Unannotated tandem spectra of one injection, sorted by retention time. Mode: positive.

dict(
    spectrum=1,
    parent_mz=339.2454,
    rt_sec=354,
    mz=[332.2461, 337.1049],
    intensity=[3, 100]
)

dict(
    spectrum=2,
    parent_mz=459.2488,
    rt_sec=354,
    mz=[199.1750, 227.0961, 239.0584, 290.1503, 301.1872, 339.8241, 358.0819, 367.1820, 373.1405, 398.1208, 414.1622, 436.6636, 441.2883, 457.2151],
    intensity=[62, 61, 65, 62, 74, 75, 65, 65, 61, 61, 86, 65, 100, 65]
)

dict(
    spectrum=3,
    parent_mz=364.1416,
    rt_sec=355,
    mz=[125.1314, 136.9162, 154.9231, 193.0848, 207.8089, 208.1504, 210.1279, 226.2212, 250.0828, 323.1248, 326.1539, 327.1971, 341.1264, 362.3619],
    intensity=[84, 72, 77, 86, 70, 77, 75, 79, 74, 82, 96, 74, 100, 72]
)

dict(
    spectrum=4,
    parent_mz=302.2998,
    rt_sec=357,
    mz=[109.1022, 162.9291, 165.9895, 192.1068, 192.8413, 199.1609, 218.0987, 240.2661, 254.2927, 266.2076, 266.2823, 284.2953, 285.3020, 287.3227],
    intensity=[26, 14, 10, 24, 13, 26, 18, 17, 23, 33, 22, 100, 27, 7]
)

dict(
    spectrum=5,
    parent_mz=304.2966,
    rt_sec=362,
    mz=[91.0549, 155.1038, 212.2362, 213.2494, 230.1264, 251.2863, 263.1185, 267.2965, 285.2986, 286.8774, 302.1790, 302.7814, 304.2989],
    intensity=[15, 17, 15, 11, 17, 3, 11, 16, 14, 18, 4, 13, 100]
)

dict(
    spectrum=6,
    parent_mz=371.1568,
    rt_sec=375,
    mz=[98.0581, 141.0198, 186.1427, 196.0330, 277.2176, 324.8214, 328.2166, 335.2566, 337.1616, 337.3352, 345.3091, 348.1963, 352.1854, 367.1818],
    intensity=[80, 71, 80, 86, 91, 75, 100, 71, 73, 75, 70, 75, 88, 73]
)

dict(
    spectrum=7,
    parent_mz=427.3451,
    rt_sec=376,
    mz=[122.0734, 128.0719, 142.0950, 183.1058, 183.1866, 254.2549, 308.2945, 309.2980, 357.1534, 364.1525, 367.1440, 394.8236, 425.2311, 425.7114],
    intensity=[13, 13, 13, 11, 14, 13, 100, 45, 17, 12, 15, 12, 14, 13]
)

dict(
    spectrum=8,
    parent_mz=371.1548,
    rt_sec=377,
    mz=[97.1026, 129.0671, 136.9535, 149.1293, 191.1317, 203.1385, 225.1388, 253.2144, 279.2364, 313.1799, 330.2068, 336.3146, 348.2152, 353.2697],
    intensity=[29, 36, 21, 39, 37, 47, 44, 100, 39, 30, 44, 38, 28, 43]
)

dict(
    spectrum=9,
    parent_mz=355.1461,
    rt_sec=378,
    mz=[81.0968, 179.1067, 208.1045, 258.1414, 313.1813, 314.2855, 315.2014, 316.1491, 317.1727, 328.3214, 333.1900, 334.2044, 337.1838, 353.2591],
    intensity=[47, 41, 44, 45, 100, 54, 43, 44, 50, 58, 45, 48, 45, 61]
)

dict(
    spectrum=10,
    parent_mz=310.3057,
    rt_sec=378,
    mz=[109.0690, 133.1418, 148.0980, 159.1180, 197.0740, 217.1211, 223.2017, 235.2057, 277.2078, 280.2949, 292.2970, 310.3095],
    intensity=[14, 15, 13, 13, 11, 20, 7, 11, 8, 14, 9, 100]
)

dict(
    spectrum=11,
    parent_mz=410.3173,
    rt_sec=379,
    mz=[114.0936, 151.1045, 151.1510, 155.0098, 185.0918, 203.1016, 223.8653, 224.1245, 259.0504, 344.2002, 348.3191, 367.1057, 371.1604, 410.3229],
    intensity=[12, 15, 11, 11, 17, 12, 12, 12, 17, 12, 11, 11, 32, 100]
)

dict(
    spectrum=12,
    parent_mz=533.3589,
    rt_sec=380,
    mz=[189.0460, 202.1042, 223.9426, 227.2070, 253.8517, 339.9927, 364.8248, 405.2290, 478.7748, 497.3786, 531.2772, 531.3552, 531.4568, 533.3638],
    intensity=[5, 4, 4, 4, 4, 6, 5, 5, 5, 4, 6, 10, 5, 100]
)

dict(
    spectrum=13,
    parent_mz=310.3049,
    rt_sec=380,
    mz=[109.1001, 146.1040, 155.1064, 176.0195, 207.1923, 213.1623, 246.0825, 273.2617, 291.2089, 292.3138, 295.1006, 304.3177, 308.1945, 308.2259],
    intensity=[70, 42, 48, 75, 65, 52, 48, 58, 100, 52, 45, 46, 42, 45]
)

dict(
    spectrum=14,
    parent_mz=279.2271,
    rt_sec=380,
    mz=[95.0871, 133.0935, 135.1264, 181.1234, 193.0791, 209.1566, 223.1689, 234.2328, 238.0530, 263.1444, 277.1348, 277.1742, 277.2043, 279.2294],
    intensity=[67, 50, 54, 47, 34, 100, 38, 40, 44, 37, 40, 39, 63, 44]
)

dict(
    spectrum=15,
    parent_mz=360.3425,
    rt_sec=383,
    mz=[94.0728, 105.0313, 161.9879, 163.0754, 164.0785, 172.0416, 211.0549, 219.8541, 226.2151, 326.3227, 342.3388, 343.3324, 358.1985, 360.3439],
    intensity=[10, 9, 9, 50, 21, 10, 8, 9, 8, 9, 24, 12, 9, 100]
)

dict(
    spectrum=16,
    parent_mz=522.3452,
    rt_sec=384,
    mz=[181.0991, 184.0776, 191.1204, 428.8746, 445.2897, 476.2823, 498.5952, 499.2976, 503.3272, 505.6061, 519.2993, 520.2742, 520.6420, 522.3483],
    intensity=[88, 86, 84, 84, 89, 93, 91, 88, 88, 91, 100, 91, 100, 96]
)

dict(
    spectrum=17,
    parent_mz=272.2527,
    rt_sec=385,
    mz=[96.0833, 109.1021, 133.0611, 151.1483, 162.0890, 184.1411, 211.9867, 219.2138, 226.0650, 246.0197, 254.2384, 255.2321, 256.2321, 272.2559],
    intensity=[52, 96, 41, 62, 43, 22, 24, 63, 51, 44, 56, 82, 30, 100]
)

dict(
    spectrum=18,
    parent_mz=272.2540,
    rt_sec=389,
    mz=[97.1006, 123.1201, 129.0761, 158.9648, 163.1502, 176.9688, 177.1674, 207.2152, 221.1398, 253.2056, 255.2349, 256.2453, 270.3156, 272.2564],
    intensity=[34, 36, 58, 39, 49, 39, 33, 42, 33, 35, 39, 33, 100, 60]
)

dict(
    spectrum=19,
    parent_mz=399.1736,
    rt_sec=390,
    mz=[123.0119, 132.1148, 144.9299, 174.9859, 175.1492, 283.2579, 289.1644, 313.0670, 321.2086, 330.1848, 338.1053, 362.2102, 397.2308, 399.1791],
    intensity=[9, 10, 12, 9, 9, 29, 8, 9, 11, 9, 9, 11, 11, 100]
)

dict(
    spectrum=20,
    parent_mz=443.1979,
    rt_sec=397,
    mz=[109.1086, 144.0759, 166.0871, 177.1119, 205.1149, 227.2035, 228.2058, 232.1268, 339.2394, 407.7345, 409.2580, 409.7454, 410.6847, 427.3352],
    intensity=[26, 26, 27, 25, 26, 100, 57, 26, 27, 50, 40, 30, 27, 38]
)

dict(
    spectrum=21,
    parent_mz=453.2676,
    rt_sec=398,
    mz=[177.0907, 177.1172, 188.1496, 227.2020, 228.2062, 261.1562, 299.1630, 387.2353, 394.1357, 429.0113, 451.2537, 451.2971, 451.7638, 453.2741],
    intensity=[5, 5, 5, 14, 4, 4, 4, 5, 4, 6, 12, 7, 8, 100]
)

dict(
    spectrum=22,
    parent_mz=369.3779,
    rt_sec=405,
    mz=[138.8585, 221.0039, 267.2774, 303.7385, 320.1290, 324.3262, 325.3397, 326.0097, 346.2755, 352.0476, 355.6719, 356.9042, 362.8358, 367.1457],
    intensity=[18, 15, 15, 15, 15, 100, 24, 15, 15, 14, 13, 14, 15, 24]
)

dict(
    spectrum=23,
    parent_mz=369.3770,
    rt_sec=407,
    mz=[95.0872, 105.0656, 116.9753, 133.1671, 185.0339, 196.0110, 243.0510, 270.1486, 287.9948, 315.0284, 324.3266, 327.2066, 340.6797, 367.1437],
    intensity=[24, 20, 20, 22, 20, 22, 25, 19, 20, 23, 100, 33, 23, 35]
)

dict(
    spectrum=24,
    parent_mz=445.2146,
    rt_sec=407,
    mz=[76.9255, 155.0843, 202.9621, 220.9730, 221.9755, 315.0844, 333.0966, 334.0951, 335.0894, 427.3517, 431.3646, 443.3000, 443.3369, 445.2151],
    intensity=[17, 15, 61, 100, 15, 22, 73, 33, 15, 15, 15, 46, 20, 25]
)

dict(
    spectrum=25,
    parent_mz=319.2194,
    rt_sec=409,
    mz=[185.8903, 236.9335, 256.1657, 317.2151, 319.2225],
    intensity=[9, 11, 11, 12, 100]
)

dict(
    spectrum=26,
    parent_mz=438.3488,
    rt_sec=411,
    mz=[114.0979, 132.1035, 157.8077, 199.0235, 273.1468, 275.2991, 352.6714, 369.7572, 371.1736, 371.2130, 387.2432, 398.1685, 405.1892, 418.3067],
    intensity=[80, 85, 78, 80, 78, 97, 83, 70, 70, 75, 100, 82, 80, 82]
)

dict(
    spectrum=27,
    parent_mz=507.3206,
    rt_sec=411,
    mz=[166.0898, 171.0606, 294.7112, 337.2277, 341.2566, 381.1766, 429.2958, 450.7798, 475.3192, 504.4304, 505.3022, 505.3525, 505.4251, 507.3261],
    intensity=[8, 15, 9, 8, 9, 15, 8, 8, 9, 9, 15, 16, 8, 100]
)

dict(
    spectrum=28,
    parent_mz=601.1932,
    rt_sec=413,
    mz=[145.1026, 155.0966, 158.9750, 210.1192, 233.0865, 371.2704, 381.0833, 415.2388, 533.3401, 557.3080, 580.5552, 580.8286, 598.3439, 599.3874],
    intensity=[41, 51, 52, 43, 53, 48, 50, 41, 41, 43, 49, 45, 84, 100]
)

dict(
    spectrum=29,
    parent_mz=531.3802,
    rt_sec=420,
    mz=[111.0444, 161.0952, 171.0695, 195.0227, 295.1250, 313.8674, 329.1590, 351.2714, 486.1859, 497.3195, 505.8222, 509.3108, 514.2745, 531.3852],
    intensity=[6, 5, 6, 5, 5, 5, 5, 5, 5, 7, 6, 7, 7, 100]
)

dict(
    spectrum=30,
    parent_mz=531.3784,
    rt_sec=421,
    mz=[248.0536, 255.2249, 285.9347, 295.1180, 310.0004, 420.2712, 429.2423, 457.1027, 459.3523, 481.3482, 497.3321, 509.3065, 529.8113, 531.3850],
    intensity=[5, 10, 4, 5, 4, 5, 5, 6, 4, 4, 6, 6, 5, 100]
)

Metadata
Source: Homo sapiens
MS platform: maXis
Sample: extract: ethanol-water (1:1); material: skin swab; method: electrospray ionization (positive), C18 reverse phase, maXis Impact; clinical group: healthy
Title: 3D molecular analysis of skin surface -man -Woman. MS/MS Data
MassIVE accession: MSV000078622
